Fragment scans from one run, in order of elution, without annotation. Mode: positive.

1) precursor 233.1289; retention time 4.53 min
mz,intensity
124.0761,3
130.0650,3
132.0810,5
159.0919,86
160.0760,100
173.0707,3
173.1086,5
177.1025,50
188.1072,13
201.0660,9
215.1190,11
216.1027,6
233.1292,93

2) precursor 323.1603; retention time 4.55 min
mz,intensity
84.0446,20
86.0966,7
120.0810,100
121.0649,9
144.0657,13
147.0918,30
163.0759,6
180.1022,60
186.0914,4
246.1130,6
291.1343,14
305.1446,6
306.1331,9
323.1596,22

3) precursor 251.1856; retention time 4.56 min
mz,intensity
99.0806,6
101.0963,2
115.0756,2
117.0912,100
135.1017,4
147.0806,6
175.1332,12
189.1277,15
193.1440,3
251.1833,17

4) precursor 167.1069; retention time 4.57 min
mz,intensity
79.0545,12
81.0701,9
83.0494,4
84.9599,14
93.0700,15
105.0700,11
107.0857,100
109.0649,30
121.1013,32
131.0857,6
139.0391,5
139.1118,5
149.0963,49
167.1066,28

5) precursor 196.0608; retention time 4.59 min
mz,intensity
136.0757,4
140.0344,100
154.0501,79
182.0451,62
196.0607,78

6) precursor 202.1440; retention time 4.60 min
mz,intensity
93.0699,2
95.0856,2
105.0700,3
107.0856,31
109.0649,9
121.1013,14
131.0856,3
139.1119,5
149.0963,36
167.1069,100
185.1174,12
202.1449,7

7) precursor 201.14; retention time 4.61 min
mz,intensity
81.0700,1
83.0857,14
95.0856,1
111.0441,1
119.0639,34
123.0805,1
156.0844,11
201.1421,100

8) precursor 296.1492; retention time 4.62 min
mz,intensity
83.0494,23
119.0493,8
136.0759,94
137.0598,17
159.0807,42
162.0552,100
179.0704,57
194.0814,29
196.0970,87
218.1179,49
222.0764,56
236.1284,8
246.1126,12
278.1387,30

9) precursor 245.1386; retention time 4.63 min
mz,intensity
83.0493,24
85.0286,4
95.0856,6
101.0598,51
111.0441,100
123.0805,4
125.0962,2
129.0547,57
141.0910,5
147.0653,16
169.0861,20
187.0966,34
227.1283,4
245.1386,72

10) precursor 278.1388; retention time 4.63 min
mz,intensity
83.0494,20
119.0493,9
136.0759,97
137.0598,30
147.0443,8
159.0807,32
162.0551,100
175.1118,6
179.0705,51
194.0814,19
196.0970,48
218.1179,30
222.0764,21
278.1387,13

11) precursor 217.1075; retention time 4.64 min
mz,intensity
83.0494,21
85.0650,5
89.0599,14
101.0600,16
111.0442,69
121.0649,7
127.0755,7
129.0548,25
149.0598,7
155.0705,99
173.0812,100
199.0976,13
199.1480,8
217.1072,67

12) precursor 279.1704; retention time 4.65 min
mz,intensity
120.0446,4
120.0809,75
121.0648,2
132.1021,3
163.0755,4
180.1021,100
219.1500,2
279.1697,7

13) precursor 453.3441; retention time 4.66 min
mz,intensity
83.0857,2
100.1122,28
111.0442,2
128.0708,3
139.0867,3
182.1542,8
209.1652,29
210.1492,25
226.1918,10
228.1598,2
326.2805,5
336.2284,10
435.3337,34
453.3443,100

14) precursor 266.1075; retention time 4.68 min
mz,intensity
134.0462,3
157.0498,2
165.0231,2
182.0497,100
194.0496,2
231.0702,8
248.0966,15
266.1069,61

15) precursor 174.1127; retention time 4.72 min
mz,intensity
84.0809,5
95.0856,5
112.1121,34
113.0962,2
130.1228,68
174.1127,100

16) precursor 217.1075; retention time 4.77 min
mz,intensity
83.0493,17
85.0649,3
89.0234,3
89.0598,10
101.0598,14
107.0492,4
111.0441,59
127.0754,7
129.0547,21
135.0440,3
155.0703,100
173.0810,81
199.0966,10
217.1073,64

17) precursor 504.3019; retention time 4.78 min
mz,intensity
84.0446,2
84.0811,3
86.0966,5
87.0443,4
89.0599,34
116.0709,3
117.0548,100
120.0809,3
129.1023,5
133.0861,25
161.0811,10
177.1124,8
487.2736,4

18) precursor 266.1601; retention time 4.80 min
mz,intensity
83.0494,10
97.0649,9
111.0442,81
115.0755,50
129.0547,34
143.0704,60
155.0704,35
161.0810,75
173.0811,35
187.0967,61
188.1069,6
217.1074,100
249.1334,16
266.1582,16

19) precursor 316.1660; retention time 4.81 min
mz,intensity
81.0701,65
95.0856,6
99.0442,100
99.0805,70
102.0551,8
128.0707,19
130.0864,28
132.0809,6
159.0919,23
170.0603,31
224.1647,6
257.1385,15
298.2019,14
299.1394,17

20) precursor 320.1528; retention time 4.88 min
mz,intensity
79.0545,11
107.0856,100
119.0162,11
125.0962,7
135.0805,14
136.0428,52
139.0576,12
153.0911,14
157.0684,16
171.1017,36
185.0632,62
185.1173,24
217.0896,58
320.1521,18

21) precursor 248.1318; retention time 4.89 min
mz,intensity
76.0219,4
83.0857,2
89.0057,4
97.1013,2
105.0007,3
107.0857,2
109.1013,10
122.0272,57
127.1119,40
159.0841,100
248.1292,10

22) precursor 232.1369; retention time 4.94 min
mz,intensity
93.0700,8
95.0856,5
107.0856,5
113.0421,7
127.0578,11
135.1170,18
169.1048,100
181.1225,4
186.1314,4
187.1153,4
190.0500,12
215.1104,56
218.0452,4
232.1357,7

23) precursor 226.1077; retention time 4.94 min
mz,intensity
139.1119,5
152.0708,62
166.0863,12
194.0814,100
226.1080,5

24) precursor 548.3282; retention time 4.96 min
mz,intensity
84.0446,3
84.0809,4
86.0966,10
87.0444,4
89.0599,40
102.0552,2
116.0708,3
117.0548,100
120.0812,3
129.1022,3
133.0861,26
161.0811,12
177.1125,8
531.3015,3

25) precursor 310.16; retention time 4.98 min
mz,intensity
190.1228,23
218.1179,43
246.1127,100
278.1386,68

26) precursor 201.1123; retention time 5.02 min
mz,intensity
83.0493,24
95.0856,3
97.0649,13
111.0441,100
115.0754,49
129.0546,55
141.0910,3
143.0703,18
161.0809,11
169.0859,5
201.1122,41

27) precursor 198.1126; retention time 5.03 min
mz,intensity
95.0854,2
96.0809,2
110.0601,3
124.0759,100
138.0544,3
138.0914,21
152.1067,3
166.0498,2
166.0863,15
180.1378,5
198.1128,45

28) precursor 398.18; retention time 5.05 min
mz,intensity
120.0809,3
182.0498,61
231.0699,5
248.0965,11
266.1071,100
285.1113,3
303.1219,3
317.1375,5
335.1483,4
345.1324,4
349.1292,3
363.1425,8
366.1587,3
381.1556,6

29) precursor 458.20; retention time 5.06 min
mz,intensity
84.0810,45
86.0966,100
184.0735,41
258.0906,55
285.1124,41
317.1388,44
345.1339,62
363.1467,48
373.1289,41
377.1647,52
391.1425,61
405.1571,53
409.1559,43
423.1710,94

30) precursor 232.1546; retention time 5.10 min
mz,intensity
84.0446,10
88.0395,44
88.1122,6
99.0806,29
102.0551,37
116.0707,89
134.0813,100
154.1229,4
169.1055,4
172.1335,9
178.0687,8
182.1178,4
200.1281,9
214.1439,50

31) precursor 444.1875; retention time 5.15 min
mz,intensity
86.0966,14
87.0442,12
89.0598,65
101.0598,100
113.0598,18
133.0860,56
177.1124,13
331.1181,10
346.1880,22
349.1291,10
377.1239,11
391.1357,11
395.2263,10
409.1484,17

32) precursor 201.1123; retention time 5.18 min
mz,intensity
83.0493,24
95.0856,3
97.0648,13
111.0441,100
115.0754,48
123.0805,3
129.0546,55
141.0910,4
143.0703,19
161.0809,12
169.0861,5
201.1122,43

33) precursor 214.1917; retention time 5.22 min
mz,intensity
85.0762,5
95.0857,1
112.0871,1
141.0004,2
152.1436,1
154.1592,12
155.1432,1
167.1545,3
168.0115,1
179.1541,2
182.1178,5
186.0915,1
196.1812,10
214.1916,100

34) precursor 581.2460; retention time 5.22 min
mz,intensity
84.0809,3
86.0967,7
116.0706,3
120.0446,100
120.0807,3
129.1022,3
176.0921,3
182.0817,5
209.0923,5
210.0764,3
242.1022,4
269.1133,29
287.1235,3
444.1982,10

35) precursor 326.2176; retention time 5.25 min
mz,intensity
83.0493,3
89.0598,53
101.0598,7
115.0754,100
127.0754,26
133.0860,24
177.1123,21
277.1645,29
309.1910,3

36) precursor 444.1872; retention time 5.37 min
mz,intensity
86.0966,63
89.0598,50
113.0598,76
117.0547,59
243.1020,52
303.1227,59
331.1176,79
349.1284,83
363.1444,55
377.1219,84
391.1344,66
395.1326,75
409.1483,100
427.1595,50

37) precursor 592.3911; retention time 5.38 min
mz,intensity
81.0701,11
86.0967,6
87.0443,16
89.0599,100
99.0806,31
131.0704,5
133.0861,75
143.1069,15
177.1125,21
187.1331,13
239.1495,9
283.1758,6
447.3459,4
575.3644,18

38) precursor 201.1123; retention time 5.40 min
mz,intensity
81.0701,7
95.0856,27
97.0648,4
105.0699,4
107.0855,4
109.0648,4
123.0805,65
133.0648,6
141.0910,9
151.0754,100
155.1067,18
169.0860,8
183.1017,3
187.0966,3

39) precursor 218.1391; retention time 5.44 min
mz,intensity
95.0856,8
123.0805,23
141.0911,4
151.0755,100
155.1068,26
169.0861,11
183.1017,17
186.0551,4
187.0966,9
201.1123,23

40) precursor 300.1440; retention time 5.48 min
mz,intensity
97.0650,56
120.0809,15
128.0707,11
132.0809,11
148.0758,8
154.0864,13
156.0657,8
180.1022,17
182.0815,97
192.1021,13
208.0971,46
224.1285,100
240.1233,46
300.1441,11

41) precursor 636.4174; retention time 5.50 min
mz,intensity
81.0701,7
87.0443,16
89.0599,100
99.0806,24
113.0962,4
131.0705,5
133.0861,71
143.1069,8
177.1124,20
187.1329,7
221.1389,4
239.1494,7
283.1752,7
619.3907,13

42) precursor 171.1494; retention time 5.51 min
mz,intensity
83.0856,12
89.0709,76
171.1491,100

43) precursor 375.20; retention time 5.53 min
mz,intensity
81.0701,5
84.0809,4
86.0966,7
105.0701,4
109.0651,6
120.0812,6
129.1022,5
171.1491,8
172.1525,4
201.0921,5
269.1197,5
315.1261,5
343.1255,4
375.1970,100

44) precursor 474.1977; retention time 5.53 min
mz,intensity
86.0966,74
273.1127,55
329.1019,58
333.1334,68
347.1133,51
361.1286,100
365.1231,55
379.1395,99
389.1206,53
393.1573,72
407.1326,73
421.1429,58
425.1444,66
439.1577,80

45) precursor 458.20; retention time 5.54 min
mz,intensity
86.0966,72
117.0548,59
285.1122,62
299.1274,53
317.1386,56
327.1223,52
345.1341,89
363.1448,76
373.1294,60
377.1600,69
391.1409,81
405.1548,76
409.1539,53
423.1672,100

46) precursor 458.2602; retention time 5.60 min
mz,intensity
87.0442,44
99.0441,81
117.0547,100
131.0704,23
161.0810,10
175.0967,5
458.2598,5

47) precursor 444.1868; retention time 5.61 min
mz,intensity
89.0598,48
117.0548,73
271.0980,44
289.1069,54
303.1224,52
331.1175,65
349.1284,78
363.1442,74
377.1234,83
381.1560,55
391.1324,51
391.1836,48
395.1306,79
409.1448,100

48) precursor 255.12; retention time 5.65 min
mz,intensity
103.0324,2
107.0858,2
121.1014,2
135.0807,3
149.0963,3
163.0757,2
173.0858,64
177.0911,4
181.0863,2
183.0631,2
195.1005,3
205.0860,2
223.0951,3
255.1205,100

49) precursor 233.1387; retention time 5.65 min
mz,intensity
83.0493,13
97.0649,11
101.0598,8
111.0441,90
115.0754,77
129.0547,48
143.0704,75
147.0653,4
161.0810,100

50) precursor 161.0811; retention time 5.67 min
mz,intensity
83.0494,25
91.0544,4
97.0649,13
101.0599,12
105.0700,8
111.0442,83
115.0755,100
119.0856,6
129.0548,52
133.0649,24
133.1011,5
143.0705,16
144.0809,8
161.0813,12

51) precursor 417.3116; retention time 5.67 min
mz,intensity
79.0543,10
83.0494,10
84.0811,11
86.0967,11
93.0700,14
105.0700,11
107.0857,12
109.0651,11
115.0756,15
127.0317,13
196.1337,14
322.1367,12
385.1750,11
417.3114,100

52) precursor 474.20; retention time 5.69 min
mz,intensity
86.0966,85
273.1124,52
301.1075,68
319.1176,57
333.1334,54
347.1125,54
361.1282,84
365.1214,50
379.1382,100
393.1534,57
407.1285,76
421.1867,55
425.1428,65
439.1538,73

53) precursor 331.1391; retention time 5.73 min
mz,intensity
81.0701,19
109.0649,37
137.0598,100
175.0754,16
193.0861,20
203.0704,22
205.0861,25
221.0811,29
235.0965,16
239.0914,34
253.1067,14
255.0864,91
281.1019,85
299.1121,24

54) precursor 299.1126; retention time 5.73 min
mz,intensity
81.0701,18
109.0649,45
137.0598,100
175.0756,21
179.0704,18
193.0859,37
203.0703,23
205.0862,22
221.0810,29
237.0759,16
239.0904,21
253.1068,15
255.0864,96
281.1021,70

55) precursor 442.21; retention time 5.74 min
mz,intensity
287.1280,49
301.1434,51
315.1228,48
329.1389,66
347.1126,46
347.1497,62
357.1337,48
361.1651,60
375.1473,66
379.1355,49
389.1612,61
393.1609,60
407.1309,47
407.1758,100

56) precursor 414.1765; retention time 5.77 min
mz,intensity
89.0598,56
117.0548,56
172.1334,65
173.1175,64
301.1436,58
319.1177,78
319.1544,57
347.1498,57
351.1442,84
361.1654,70
365.1234,72
379.1381,100
379.1765,73
397.1443,68

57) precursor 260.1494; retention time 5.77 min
mz,intensity
119.0856,4
147.0805,44
165.0911,100
175.0754,3
193.0860,26
211.0966,39
225.1123,16

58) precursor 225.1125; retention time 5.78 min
mz,intensity
91.0542,4
109.1012,4
119.0856,14
137.0597,6
137.0960,3
147.0804,94
165.0911,100
175.0754,3
193.0859,5
211.0965,6

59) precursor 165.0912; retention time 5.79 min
mz,intensity
91.0543,11
109.1013,3
117.0700,4
119.0856,37
137.0961,2
147.0805,100
165.0912,32

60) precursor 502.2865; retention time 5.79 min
mz,intensity
87.0443,45
89.0599,5
99.0442,62
115.0755,5
117.0548,100
131.0705,24
133.0861,3
143.0709,2
161.0811,11
175.0968,6
502.2901,6

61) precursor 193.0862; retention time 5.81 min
mz,intensity
81.0701,3
91.0543,11
105.0371,3
105.0700,4
109.1013,7
117.0700,3
119.0857,34
123.0805,3
133.1013,3
137.0599,14
137.0961,4
147.0806,100
165.0913,32
193.0856,4

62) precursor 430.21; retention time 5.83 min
mz,intensity
303.1227,63
317.1020,62
317.1386,94
321.1331,63
335.1124,90
335.1496,86
345.1339,62
363.1069,61
363.1447,83
377.1603,82
381.1170,67
381.1555,83
395.1329,85
395.1708,100

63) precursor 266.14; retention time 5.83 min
mz,intensity
119.0730,6
120.0808,9
121.0648,4
135.0805,4
146.0965,44
206.1177,100
223.1105,9
224.1184,4
236.1183,3
266.1408,11

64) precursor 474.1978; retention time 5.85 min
mz,intensity
86.0965,65
259.0971,59
287.0916,58
301.1073,70
315.1223,62
319.1181,96
329.1021,70
347.1129,71
361.1280,87
365.1235,90
379.1379,100
407.1307,88
425.1404,63
439.1545,81

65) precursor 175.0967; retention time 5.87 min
mz,intensity
83.0493,16
97.0648,12
111.0441,100
115.0753,89
129.0546,26
143.0703,32
161.0809,14

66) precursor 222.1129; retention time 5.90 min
mz,intensity
105.0700,86
115.0754,3
122.0965,8
130.0652,3
148.0758,100
190.0867,4
208.0970,10
222.1127,23

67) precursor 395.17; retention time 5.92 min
mz,intensity
215.1067,59
229.1220,78
239.1072,64
243.1010,60
257.1175,75
271.1312,75
299.1253,90
303.1223,61
317.1368,100
331.1525,63
345.1317,78
359.1534,67
363.1489,80
377.1581,82

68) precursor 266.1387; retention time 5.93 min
mz,intensity
105.0702,3
115.0756,3
119.0731,4
120.0809,9
121.0650,4
130.0653,4
133.0648,8
135.0804,5
144.0808,3
146.0965,39
159.0918,2
206.1178,100
223.1107,5
234.1124,7

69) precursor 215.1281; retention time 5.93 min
mz,intensity
83.0492,19
97.0648,12
101.0597,4
111.0440,100
115.0753,39
129.0545,47
143.0702,32
147.0651,3
161.0808,24
183.1016,2
215.1279,71

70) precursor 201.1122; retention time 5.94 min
mz,intensity
83.0492,26
101.0597,85
109.1011,2
111.0440,100
129.0544,72
137.0959,3
147.0650,30
155.1065,4
183.1014,3
201.1119,63

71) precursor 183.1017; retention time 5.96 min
mz,intensity
83.0494,60
93.0700,14
95.0856,18
109.1013,18
111.0442,100
119.0857,36
121.0649,59
123.0805,47
129.0547,44
137.0962,73
151.0392,16
151.0755,15
165.0912,52
183.1019,52

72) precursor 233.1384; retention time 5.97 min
mz,intensity
83.0493,15
97.0648,9
101.0597,9
111.0441,100
115.0753,58
129.0546,20
143.0703,44
161.0809,14
201.1121,22
215.1280,7

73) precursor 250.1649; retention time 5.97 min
mz,intensity
83.0493,10
97.0648,8
101.0597,7
111.0441,100
115.0754,53
129.0546,25
143.0703,84
147.0651,3
161.0809,48
183.1015,2
201.1121,70
215.1279,39
233.1384,8

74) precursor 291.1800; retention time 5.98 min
mz,intensity
83.0493,8
101.0598,29
111.0442,46
129.0547,35
137.0961,2
147.0653,19
165.0913,2
183.1017,6
201.1122,100
273.1698,30

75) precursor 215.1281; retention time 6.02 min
mz,intensity
83.0493,21
95.0855,7
97.0649,13
111.0442,100
115.0755,38
123.0805,8
129.0547,52
137.0963,6
143.0704,30
151.0755,9
155.1066,6
161.0810,27
183.1023,5
215.1278,84

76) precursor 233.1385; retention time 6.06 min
mz,intensity
83.0493,14
95.0856,9
97.0649,9
105.0700,10
111.0441,80
115.0754,62
123.0805,49
129.0547,45
143.0704,30
151.0755,100
161.0810,32
183.1018,11
201.1122,25
215.1279,9

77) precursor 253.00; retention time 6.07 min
mz,intensity
126.0248,2
127.0326,100
128.0404,9
156.9891,3
159.0048,13
174.0282,17
193.0851,3
204.9926,13

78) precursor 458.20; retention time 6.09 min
mz,intensity
89.0599,51
257.1178,52
303.1227,58
317.1388,63
331.1178,54
345.1337,82
363.1441,89
373.1283,53
377.1617,60
381.1571,50
391.1368,90
405.1492,55
409.1483,86
423.1642,100

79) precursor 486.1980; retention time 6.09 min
mz,intensity
86.0966,84
269.1177,58
327.1232,60
345.1335,61
359.1120,63
359.1484,57
373.1255,85
373.1691,61
391.1343,86
405.1535,63
419.1258,88
437.1366,72
447.3474,58
451.1500,100

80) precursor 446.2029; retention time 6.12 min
mz,intensity
259.0973,53
273.1124,63
291.1227,55
301.1070,60
305.1383,57
319.1177,50
333.1332,68
337.1280,53
351.1444,82
361.1277,63
365.1600,61
379.1381,100
397.1521,64
411.1657,72

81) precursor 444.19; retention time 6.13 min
mz,intensity
271.0968,51
289.1071,66
299.1277,51
303.1222,64
317.1021,58
331.1172,78
331.1541,75
335.1122,56
349.1282,90
363.1435,59
377.1224,88
377.1610,60
395.1292,100
409.1417,86

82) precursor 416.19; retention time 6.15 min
mz,intensity
243.1021,47
261.1123,67
271.0966,50
275.1278,57
289.1068,61
303.1225,70
307.1176,55
321.1333,92
335.1490,51
339.1442,53
349.1282,87
353.1599,57
367.1391,84
381.1539,100

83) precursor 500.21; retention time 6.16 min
mz,intensity
86.0966,93
299.1275,56
327.1226,76
355.1172,56
359.1514,61
373.1261,56
387.1431,74
405.1559,68
415.1300,46
419.1726,55
433.1472,100
447.1602,64
451.1606,70
465.1745,75

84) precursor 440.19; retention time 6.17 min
mz,intensity
285.1127,39
299.1278,39
313.1073,37
327.1233,33
336.2169,38
345.1337,64
359.1493,54
363.1447,43
373.1258,42
377.1593,46
387.1384,39
391.1396,60
405.1507,100
423.1626,78

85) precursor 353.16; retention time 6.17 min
mz,intensity
173.0963,29
187.1120,34
201.0914,27
215.1070,36
229.1228,34
233.1178,29
247.1333,29
257.1172,40
275.1283,47
289.1436,27
303.1230,32
335.1491,33
336.1564,44
353.1589,100

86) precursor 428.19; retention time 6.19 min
mz,intensity
129.0912,94
273.1122,56
287.1280,55
301.1071,49
308.1497,51
315.1228,58
333.1337,86
347.1494,50
351.1447,51
361.1285,83
365.1599,59
379.1374,75
393.1526,100
411.1616,55

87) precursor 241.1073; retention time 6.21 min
mz,intensity
93.0700,2
107.0857,26
121.0649,3
123.0805,3
135.0806,52
139.0755,10
147.0806,5
149.0599,2
163.0756,100
167.0705,37
181.0861,3
191.0704,17
209.0810,7
223.0968,13

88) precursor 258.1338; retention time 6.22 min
mz,intensity
107.0856,10
135.0805,30
139.0754,5
147.0805,4
163.0755,100
167.0704,46
191.0704,29
209.0810,14
223.0968,64
227.0916,7
241.1073,39

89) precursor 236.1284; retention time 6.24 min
mz,intensity
87.0443,4
100.0394,3
105.0700,100
115.0391,26
122.0966,6
159.0655,6
176.1069,2
204.1022,93
236.1277,9

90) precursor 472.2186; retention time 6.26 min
mz,intensity
86.0966,48
271.1326,45
285.1125,47
299.1275,58
327.1229,52
345.1338,64
359.1494,68
377.1619,65
387.1440,54
391.1812,51
405.1573,100
419.1703,58
423.1723,72
437.1875,85

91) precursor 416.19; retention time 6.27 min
mz,intensity
99.0443,65
261.1123,60
285.0867,52
289.1068,61
303.1223,76
307.1175,56
321.1332,97
331.1173,54
335.1490,58
339.1442,58
349.1282,87
353.1601,65
367.1389,92
381.1530,100

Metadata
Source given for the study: environmental samples
Acquired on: Q Exactive
Preparation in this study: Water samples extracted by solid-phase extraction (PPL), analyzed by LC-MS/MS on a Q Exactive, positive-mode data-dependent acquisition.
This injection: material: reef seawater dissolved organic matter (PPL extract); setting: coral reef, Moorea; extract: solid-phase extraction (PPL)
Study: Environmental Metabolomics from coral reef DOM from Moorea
